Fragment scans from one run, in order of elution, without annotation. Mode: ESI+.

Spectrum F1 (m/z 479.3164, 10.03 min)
mz,intensity
98.9828,12
168.0726,9
205.0830,9
242.2755,8
311.1286,18
313.1378,9
435.3730,7
477.2393,10
477.3083,11
479.3189,100

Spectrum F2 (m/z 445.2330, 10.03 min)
mz,intensity
139.0764,5
165.0853,6
245.2582,7
355.1214,7
399.1824,6
399.2347,19
426.3182,7
443.2858,13
443.3116,15
445.2386,100

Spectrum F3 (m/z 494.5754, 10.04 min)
mz,intensity
87.0422,37
158.1152,35
158.9568,40
226.2484,40
250.9094,42
408.7790,100
452.4053,37
453.3589,42
481.3018,38
489.7948,35

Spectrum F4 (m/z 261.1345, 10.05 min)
mz,intensity
125.0939,80
146.0944,80
148.0784,83
157.0730,100
161.0942,97
189.0859,60
199.1659,57
205.0436,73
259.1131,97

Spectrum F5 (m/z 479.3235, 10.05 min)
mz,intensity
107.9628,5
124.9417,5
235.2482,5
311.1330,10
336.9997,6
432.3514,8
459.2713,6
477.3370,5
477.3749,5
479.3242,100

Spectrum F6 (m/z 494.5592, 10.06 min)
mz,intensity
98.9813,5
203.0308,6
209.1059,7
253.0182,5
318.7878,6
335.0954,7
408.3768,4
482.8812,5
492.5048,6
494.5620,100

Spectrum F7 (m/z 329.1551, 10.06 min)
mz,intensity
269.9406,6
283.1496,6
299.1476,7
310.3086,7
311.1399,7
327.2602,6
329.1550,100

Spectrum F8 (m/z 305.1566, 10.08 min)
mz,intensity
80.0471,28
182.1163,7
187.1243,9
215.1249,9
227.1229,8
239.1069,7
289.1790,8
303.1403,6
303.1816,8
305.1556,100

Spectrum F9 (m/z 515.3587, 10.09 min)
mz,intensity
153.1468,6
188.1035,4
283.2425,5
495.4111,5
512.3699,5
512.5038,7
512.9576,5
513.3802,9
513.5284,7
515.3557,100

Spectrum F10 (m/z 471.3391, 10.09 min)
mz,intensity
97.1017,74
159.1165,59
189.1611,61
204.9007,59
217.0440,59
245.1894,61
259.2404,57
383.1215,78
433.0160,57
468.5489,100

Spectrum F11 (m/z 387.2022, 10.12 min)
mz,intensity
89.0629,19
123.0442,26
318.9937,25
322.3119,17
329.1497,14
341.1864,68
345.2171,17
385.2531,100
385.2947,100

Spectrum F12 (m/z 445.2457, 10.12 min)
mz,intensity
165.1302,33
167.0741,27
352.9989,46
354.2282,40
399.2308,95
403.1944,30
415.2260,29
443.2347,27
443.3001,97
443.3263,100

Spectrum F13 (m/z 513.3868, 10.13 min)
mz,intensity
147.0395,28
266.2544,6
273.7612,6
283.8209,4
309.2707,5
440.9141,4
510.2477,6
510.4110,7
511.3483,6
513.3917,100

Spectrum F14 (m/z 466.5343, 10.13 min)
mz,intensity
214.2453,6
240.1600,3
242.2860,6
403.3092,5
421.3483,12
464.2538,6
464.3034,4
464.3988,4
464.5377,5
466.5337,100

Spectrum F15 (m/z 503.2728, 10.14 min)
mz,intensity
134.0224,37
197.0871,45
203.1816,26
233.1634,30
418.2538,35
457.2886,38
500.3655,27
501.3125,100
501.3575,64
501.3871,66

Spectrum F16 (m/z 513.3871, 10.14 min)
mz,intensity
101.0675,8
147.0378,48
158.9623,9
223.0199,8
283.1640,10
311.1797,9
411.3083,8
465.3997,8
511.4027,12
513.3885,100

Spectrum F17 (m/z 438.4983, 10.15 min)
mz,intensity
98.9814,17
99.0406,4
135.1143,3
209.1096,4
277.2094,3
289.1218,4
379.1893,4
408.7706,4
435.1840,3
438.5040,100

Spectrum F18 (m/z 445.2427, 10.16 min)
mz,intensity
341.2006,15
357.1948,3
397.1475,7
399.2350,15
400.2265,3
442.7387,5
443.0089,4
443.2921,17
443.3384,23
445.2409,100

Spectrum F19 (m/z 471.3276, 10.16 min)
mz,intensity
273.2375,7
327.2622,6
329.1925,5
368.3309,5
411.1983,5
425.3307,6
468.5365,13
469.3116,8
469.3583,6
471.3255,100

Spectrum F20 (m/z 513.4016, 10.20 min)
mz,intensity
98.9819,57
111.1120,80
133.0231,100
153.1605,65
206.1157,52
237.0630,50
237.2156,70
268.2609,70
293.1261,65
511.4868,60

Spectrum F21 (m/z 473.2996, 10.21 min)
mz,intensity
96.0884,5
301.8129,9
306.0101,5
384.6727,5
427.3168,7
471.1231,5
471.2609,5
471.3307,100
471.3868,8
471.4398,5

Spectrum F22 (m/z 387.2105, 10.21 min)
mz,intensity
135.0728,29
283.1512,20
339.2469,24
341.2041,34
367.2954,22
385.2558,100
385.2889,40

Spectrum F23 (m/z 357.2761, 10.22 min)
mz,intensity
95.0771,10
109.1017,15
150.1327,9
161.1345,10
177.1652,10
207.1358,14
213.1649,10
215.1774,16
355.2795,18
357.2784,100

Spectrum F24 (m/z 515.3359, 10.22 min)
mz,intensity
133.0261,37
153.1424,28
155.0708,35
181.0989,25
283.2727,25
469.3344,34
508.5885,29
513.3382,43
513.3820,100
513.4528,49

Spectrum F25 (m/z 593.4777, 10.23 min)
mz,intensity
93.0700,8
111.1150,8
133.0996,8
252.2625,10
264.2681,14
292.2623,11
310.3070,11
511.3699,8
590.5648,14
593.4792,100

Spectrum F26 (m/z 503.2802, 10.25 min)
mz,intensity
83.0830,4
219.0881,5
331.3058,4
401.2306,4
429.4094,4
457.2728,17
458.2472,4
501.3491,18
501.4260,4
503.2831,100

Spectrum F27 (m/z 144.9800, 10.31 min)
mz,intensity
121.9643,100
131.9600,48
144.9803,43

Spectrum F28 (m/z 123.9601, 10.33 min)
mz,intensity
97.0628,2
121.9555,2
123.9623,100

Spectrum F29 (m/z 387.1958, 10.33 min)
mz,intensity
180.1654,4
203.1770,6
341.1910,15
371.2281,8
385.1630,3
385.2522,37
387.1973,100

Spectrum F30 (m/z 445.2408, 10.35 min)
mz,intensity
159.1167,6
183.0627,8
314.9983,12
399.2510,15
400.2390,12
441.1976,6
442.7948,7
443.2975,11
443.3387,28
445.2403,100

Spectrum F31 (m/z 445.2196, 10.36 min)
mz,intensity
89.0592,21
138.1479,31
138.1697,28
309.1389,30
352.6832,21
387.1946,23
390.2119,22
399.2341,53
443.2943,55
443.3239,100

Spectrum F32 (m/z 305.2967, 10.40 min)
mz,intensity
80.0479,100
181.9250,24
280.8681,28
303.0595,31

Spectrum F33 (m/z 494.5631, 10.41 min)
mz,intensity
98.9803,9
203.1241,9
212.2433,7
228.8260,8
270.3096,8
271.2873,9
433.3589,10
491.3728,16
492.5469,11
494.5678,100

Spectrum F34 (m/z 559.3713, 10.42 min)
mz,intensity
88.0449,6
183.0641,11
281.1443,6
359.0811,6
436.9602,6
515.0167,6
515.3149,15
556.4128,6
557.3526,7
559.3793,100

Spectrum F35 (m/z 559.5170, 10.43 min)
mz,intensity
87.0427,18
206.1466,9
349.2774,8
448.0687,9
515.3067,15
519.2693,10
535.0078,8
537.5044,11
557.3692,11
559.5195,100

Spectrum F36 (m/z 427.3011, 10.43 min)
mz,intensity
134.0891,6
243.9104,7
328.1944,8
359.1388,5
369.2260,6
400.3870,6
421.9894,4
425.2073,9
425.2722,5
427.3040,100

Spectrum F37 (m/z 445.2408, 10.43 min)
mz,intensity
191.1332,6
203.1400,3
210.0107,3
357.1858,3
371.3656,3
399.2283,10
401.2330,3
443.3360,20
443.6679,3
445.2400,100

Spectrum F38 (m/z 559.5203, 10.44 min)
mz,intensity
165.0932,3
310.1594,3
457.3011,4
515.3186,9
516.3162,6
556.3929,3
556.5500,3
557.4359,3
557.6405,3
559.5172,100

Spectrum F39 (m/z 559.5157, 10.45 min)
mz,intensity
87.0427,1
117.0882,1
133.0849,2
273.2992,2
457.2789,3
515.3195,6
556.3798,2
556.5194,1
557.3651,2
559.5179,100

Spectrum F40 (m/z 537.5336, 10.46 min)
mz,intensity
184.8365,5
281.2937,21
282.2431,9
282.2784,100
283.2812,32
299.3050,25
323.7904,5
479.3227,5
489.8090,6
537.5359,53

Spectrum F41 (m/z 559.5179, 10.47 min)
mz,intensity
138.0668,1
195.1752,1
512.2675,1
515.3347,2
556.3653,1
556.4130,2
556.4611,1
557.3644,1
557.4398,1
559.5175,100

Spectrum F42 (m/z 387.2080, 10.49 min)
mz,intensity
198.0201,42
242.2796,52
245.2219,23
283.1438,47
329.0010,23
341.1966,45
342.1947,29
346.9661,25
385.2528,81
385.3014,100

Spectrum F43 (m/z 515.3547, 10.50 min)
mz,intensity
89.0589,5
205.1071,3
319.2460,3
413.2704,3
459.8085,5
513.3536,7
513.4504,3
515.3568,100

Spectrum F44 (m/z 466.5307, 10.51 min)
mz,intensity
87.0300,4
89.0568,3
90.0642,3
204.8294,4
229.1455,4
241.1435,4
256.2570,4
283.1711,6
290.9668,5
466.5339,100

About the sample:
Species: Homo sapiens
MS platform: maXis impact HD
Study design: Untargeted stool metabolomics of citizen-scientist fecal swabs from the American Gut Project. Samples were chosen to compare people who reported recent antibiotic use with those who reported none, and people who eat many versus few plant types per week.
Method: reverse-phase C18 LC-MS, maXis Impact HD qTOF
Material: stool (fecal swab)
Extract: 90% ethanol-water
Study: American Gut Phase 1 - Metabolomics
